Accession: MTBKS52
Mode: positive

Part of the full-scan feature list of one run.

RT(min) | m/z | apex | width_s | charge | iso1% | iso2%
11.92 | 142.963 | 1.0e1 | 5 | - | - | -
11.93 | 489.260 | 1.2e1 | 4 | - | - | -
11.94 | 111.522 | 3.0e1 | 4 | - | - | -
11.94 | 112.520 | 1.8e1 | 6 | - | - | -
11.95 | 113.011 | 1.3e1 | 5 | - | - | -
11.95 | 130.005 | 1.1e1 | 3 | - | - | -
11.95 | 114.019 | 6.7e0 | 5 | - | - | -
11.96 | 542.428 | 1.3e1 | 3 | - | - | -
11.97 | 141.986 | 2.0e1 | 4 | - | - | -
11.97 | 241.883 | 1.6e1 | 6 | - | - | -
11.97 | 704.494 | 1.1e1 | 3 | - | - | -
11.97 | 137.964 | 7.5e0 | 4 | - | - | -
11.97 | 137.967 | 1.2e1 | 5 | - | - | -
11.99 | 159.971 | 6.1e0 | 3 | - | - | -
12.00 | 178.994 | 8.1e0 | 11 | - | - | -
12.00 | 416.291 | 8.1e0 | 2 | - | - | -
12.01 | 489.334 | 2.4e1 | 4 | - | - | -
12.01 | 415.302 | 2.1e1 | 4 | - | - | -
12.02 | 322.296 | 1.8e1 | 4 | - | - | -
12.02 | 454.370 | 5.2e1 | 5 | - | - | -
12.02 | 110.020 | 3.6e1 | 5 | - | - | -
12.02 | 358.259 | 2.3e1 | 4 | - | - | -
12.02 | 158.003 | 2.1e1 | 11 | - | - | -
12.02 | 140.993 | 1.9e1 | 4 | - | - | -
12.02 | 112.960 | 1.4e1 | 2 | - | - | -
12.02 | 171.996 | 8.1e0 | 4 | - | - | -
12.03 | 533.361 | 2.1e1 | 7 | - | - | -
12.03 | 241.889 | 1.7e1 | 4 | - | - | -
12.03 | 573.434 | 1.2e1 | 3 | - | - | -
12.03 | 416.305 | 1.0e1 | 5 | - | - | -
12.03 | 143.041 | 5.1e0 | 7 | - | - | -
12.04 | 143.962 | 3.0e1 | 6 | - | - | -
12.04 | 393.326 | 1.2e1 | 4 | - | - | -
12.04 | 156.976 | 9.1e0 | 4 | - | - | -
12.06 | 128.954 | 2.1e1 | 12 | - | - | -
12.06 | 505.312 | 9.1e0 | 5 | - | - | -
12.07 | 425.359 | 2.2e1 | 5 | - | - | -
12.07 | 503.342 | 8.1e0 | 4 | - | - | -
12.08 | 489.335 | 4.2e1 | 5 | - | - | -
12.08 | 498.398 | 3.6e1 | 8 | 1 | 31 | -
12.08 | 467.350 | 2.5e1 | 3 | - | - | -
12.08 | 460.348 | 6.1e0 | 7 | - | - | -
12.08 | 113.965 | 4.3e1 | 20 | - | - | -
12.08 | 145.949 | 1.5e1 | 3 | - | - | -
12.09 | 291.253 | 4.8e1 | 6 | - | - | -
12.10 | 459.324 | 1.5e1 | 5 | - | - | -
12.11 | 423.324 | 4.7e1 | 7 | - | - | -
12.11 | 415.303 | 2.8e1 | 6 | - | - | -
12.11 | 142.991 | 1.3e1 | 6 | - | - | -
12.11 | 178.992 | 9.1e0 | 3 | - | - | -
12.12 | 140.995 | 2.3e1 | 4 | - | - | -
12.12 | 128.950 | 1.7e1 | 5 | - | - | -
12.12 | 327.248 | 1.2e1 | 6 | - | - | -
12.12 | 372.266 | 8.1e0 | 5 | - | - | -
12.12 | 368.336 | 7.1e0 | 3 | - | - | -
12.13 | 482.382 | 1.1e1 | 4 | - | - | -
12.13 | 101.069 | 8.1e0 | 4 | - | - | -
12.13 | 169.974 | 6.1e0 | 6 | - | - | -
12.13 | 102.089 | 6.1e0 | 4 | - | - | -
12.15 | 159.962 | 7.1e0 | 7 | - | - | -
12.16 | 101.505 | 6.1e0 | 9 | - | - | -
12.17 | 349.293 | 3.5e1 | 9 | - | - | -
12.17 | 115.962 | 2.7e1 | 3 | - | - | -
12.17 | 114.014 | 9.1e0 | 3 | - | - | -
12.18 | 130.967 | 1.9e1 | 11 | - | - | -
12.18 | 163.991 | 8.1e0 | 6 | - | - | -
12.18 | 102.095 | 7.0e0 | 4 | - | - | -
12.19 | 161.091 | 8.1e0 | 6 | - | - | -
12.21 | 277.179 | 4.9e1 | 5 | - | - | -
12.21 | 371.271 | 2.5e1 | 5 | 1 | 40 | -
12.21 | 576.412 | 1.2e1 | 5 | - | - | -
12.21 | 137.969 | 1.2e1 | 4 | - | - | -
12.23 | 113.968 | 3.4e1 | 3 | - | - | -
12.23 | 125.964 | 1.4e1 | 4 | - | - | -
12.25 | 139.989 | 4.5e1 | 7 | - | - | -
12.25 | 182.964 | 2.3e1 | 5 | - | - | -
12.25 | 579.276 | 2.2e1 | 6 | - | - | -
12.25 | 128.955 | 2.1e1 | 7 | - | - | -
12.25 | 156.989 | 1.4e1 | 6 | - | - | -
12.26 | 113.965 | 3.3e1 | 4 | - | - | -
12.26 | 140.995 | 2.5e1 | 7 | - | - | -
12.27 | 380.340 | 2.2e1 | 5 | - | - | -
12.27 | 101.070 | 1.6e1 | 7 | - | - | -
12.27 | 102.010 | 6.1e0 | 7 | - | - | -
12.28 | 165.991 | 1.4e1 | 4 | - | - | -
12.28 | 357.259 | 1.0e1 | 5 | - | - | -
12.28 | 428.331 | 9.1e0 | 6 | - | - | -
12.29 | 158.962 | 4.7e1 | 14 | - | - | -
12.29 | 124.960 | 9.6e0 | 5 | - | - | -
12.29 | 108.963 | 5.1e0 | 7 | - | - | -
12.29 | 110.949 | 5.1e0 | 2 | - | - | -
12.30 | 335.254 | 2.0e1 | 5 | - | - | -
12.31 | 182.187 | 8.1e0 | 5 | - | - | -
12.32 | 111.983 | 1.2e1 | 5 | - | - | -
12.32 | 159.965 | 8.1e0 | 3 | - | - | -
12.33 | 101.010 | 8.9e0 | 4 | - | - | -
12.33 | 112.088 | 6.1e0 | 5 | - | - | -
12.34 | 156.993 | 1.1e1 | 4 | - | - | -
12.34 | 183.962 | 7.1e0 | 3 | - | - | -
12.35 | 100.012 | 2.1e1 | 3 | - | - | -
12.35 | 154.967 | 1.5e1 | 4 | - | - | -
12.35 | 336.317 | 8.1e0 | 3 | - | - | -
12.35 | 163.987 | 5.6e0 | 3 | - | - | -
12.37 | 110.018 | 3.8e1 | 82 | - | - | -
12.37 | 178.998 | 7.1e0 | 5 | - | - | -
12.38 | 143.960 | 3.7e1 | 17 | - | - | -
12.40 | 153.960 | 9.1e0 | 5 | - | - | -
12.41 | 186.966 | 3.4e1 | 3 | - | - | -
12.41 | 156.989 | 1.7e1 | 5 | - | - | -
12.41 | 101.014 | 8.4e0 | 3 | - | - | -
12.41 | 102.123 | 6.7e0 | 4 | - | - | -
12.41 | 101.506 | 1.8e1 | 3 | - | - | -
12.41 | 142.991 | 1.1e1 | 8 | - | - | -
12.41 | 644.491 | 7.1e0 | 6 | - | - | -
12.42 | 112.516 | 2.5e1 | 14 | - | - | -
12.42 | 445.309 | 6.1e0 | 5 | - | - | -
12.43 | 110.518 | 1.0e1 | 4 | - | - | -
12.43 | 130.009 | 1.0e1 | 5 | - | - | -
12.44 | 113.015 | 2.5e1 | 26 | - | - | -
12.45 | 284.900 | 1.0e1 | 4 | - | - | -
12.46 | 158.965 | 4.3e1 | 10 | - | - | -
12.46 | 100.009 | 1.6e1 | 5 | - | - | -
12.47 | 115.964 | 2.2e1 | 6 | - | - | -
12.48 | 158.004 | 2.0e1 | 9 | - | - | -
12.48 | 112.087 | 7.1e0 | 7 | - | - | -
12.49 | 184.985 | 3.8e1 | 8 | - | - | -
12.50 | 101.008 | 1.2e1 | 5 | - | - | -
12.50 | 125.961 | 1.0e1 | 4 | - | - | -
12.50 | 169.988 | 8.1e0 | 8 | - | - | -
12.50 | 572.440 | 5.1e0 | 6 | - | - | -
12.52 | 556.437 | 2.2e1 | 5 | - | - | -
12.52 | 130.968 | 1.4e1 | 10 | - | - | -
12.52 | 117.959 | 1.2e1 | 4 | - | - | -
12.52 | 113.965 | 3.8e1 | 34 | - | - | -
12.52 | 128.950 | 1.7e1 | 19 | - | - | -
12.52 | 144.988 | 6.2e0 | 4 | - | - | -
12.54 | 158.961 | 3.8e1 | 7 | - | - | -
12.54 | 101.073 | 1.5e1 | 7 | - | - | -
12.55 | 141.956 | 3.4e1 | 8 | - | - | -
12.55 | 184.983 | 3.3e1 | 3 | - | - | -
12.55 | 112.517 | 1.9e1 | 3 | - | - | -
12.56 | 113.015 | 2.3e1 | 18 | - | - | -
12.56 | 114.013 | 1.1e1 | 5 | - | - | -
12.57 | 145.959 | 1.6e1 | 7 | - | - | -
12.58 | 401.279 | 1.1e1 | 4 | - | - | -
12.59 | 139.023 | 6.1e0 | 7 | - | - | -
12.59 | 143.036 | 6.1e0 | 3 | - | - | -
12.60 | 140.995 | 2.7e1 | 7 | - | - | -
12.60 | 243.883 | 2.2e1 | 5 | - | - | -
12.60 | 556.440 | 1.6e1 | 4 | - | - | -
12.61 | 223.989 | 2.1e1 | 8 | - | - | -
12.62 | 184.987 | 3.9e1 | 4 | - | - | -
12.62 | 195.997 | 8.1e0 | 2 | - | - | -
12.63 | 128.950 | 1.5e1 | 10 | - | - | -
12.63 | 149.024 | 3.5e1 | 6 | - | - | -
12.63 | 117.961 | 1.5e1 | 4 | - | - | -
12.65 | 111.520 | 4.7e1 | 44 | - | - | -
12.65 | 205.088 | 7.1e0 | 5 | - | - | -
12.65 | 408.348 | 6.1e0 | 4 | - | - | -
12.66 | 245.888 | 6.1e0 | 3 | - | - | -
12.67 | 468.390 | 2.6e1 | 13 | - | - | -
12.67 | 243.887 | 2.1e1 | 9 | - | - | -
12.68 | 184.984 | 3.8e1 | 4 | - | - | -
12.68 | 186.970 | 3.5e1 | 5 | - | - | -
12.68 | 141.984 | 2.5e1 | 5 | - | - | -
12.68 | 517.368 | 1.7e1 | 9 | - | - | -
12.68 | 496.409 | 8.4e0 | 4 | - | - | -
12.68 | 114.973 | 7.1e0 | 8 | - | - | -
12.68 | 101.506 | 9.1e0 | 8 | - | - | -
12.68 | 364.310 | 6.1e0 | 4 | - | - | -
12.69 | 158.967 | 3.3e1 | 5 | - | - | -
12.69 | 512.415 | 2.9e1 | 3 | - | - | -
12.69 | 158.001 | 2.0e1 | 4 | - | - | -
12.69 | 145.953 | 2.0e1 | 3 | - | - | -
12.69 | 101.071 | 1.8e1 | 15 | - | - | -
12.69 | 142.992 | 1.3e1 | 5 | - | - | -
12.69 | 163.978 | 6.1e0 | 3 | - | - | -
12.70 | 473.341 | 2.5e1 | 14 | - | - | -
12.70 | 482.394 | 1.2e1 | 3 | - | - | -
12.70 | 112.954 | 1.1e1 | 5 | - | - | -
12.70 | 102.094 | 5.1e0 | 5 | - | - | -
12.71 | 182.969 | 3.2e1 | 9 | - | - | -
12.71 | 178.990 | 9.1e0 | 4 | - | - | -
12.71 | 658.520 | 5.1e0 | 3 | - | - | -
12.72 | 184.987 | 4.4e1 | 10 | - | - | -
12.72 | 117.961 | 1.1e1 | 3 | - | - | -
12.72 | 130.005 | 7.1e0 | 6 | - | - | -
12.72 | 126.969 | 6.1e0 | 4 | - | - | -
12.73 | 512.406 | 2.0e1 | 3 | - | - | -
12.73 | 474.342 | 9.1e0 | 5 | - | - | -
12.74 | 451.355 | 1.2e1 | 4 | - | - | -
12.74 | 101.509 | 1.1e1 | 5 | - | - | -
12.74 | 153.959 | 9.1e0 | 4 | - | - | -
12.74 | 182.972 | 2.9e1 | 4 | - | - | -
12.74 | 113.017 | 2.0e1 | 4 | - | - | -
12.74 | 100.013 | 1.3e1 | 9 | - | - | -
12.74 | 149.946 | 9.1e0 | 3 | - | - | -
12.74 | 110.518 | 7.2e0 | 4 | - | - | -
12.74 | 100.963 | 7.1e0 | 4 | - | - | -
12.75 | 313.901 | 1.0e1 | 7 | - | - | -
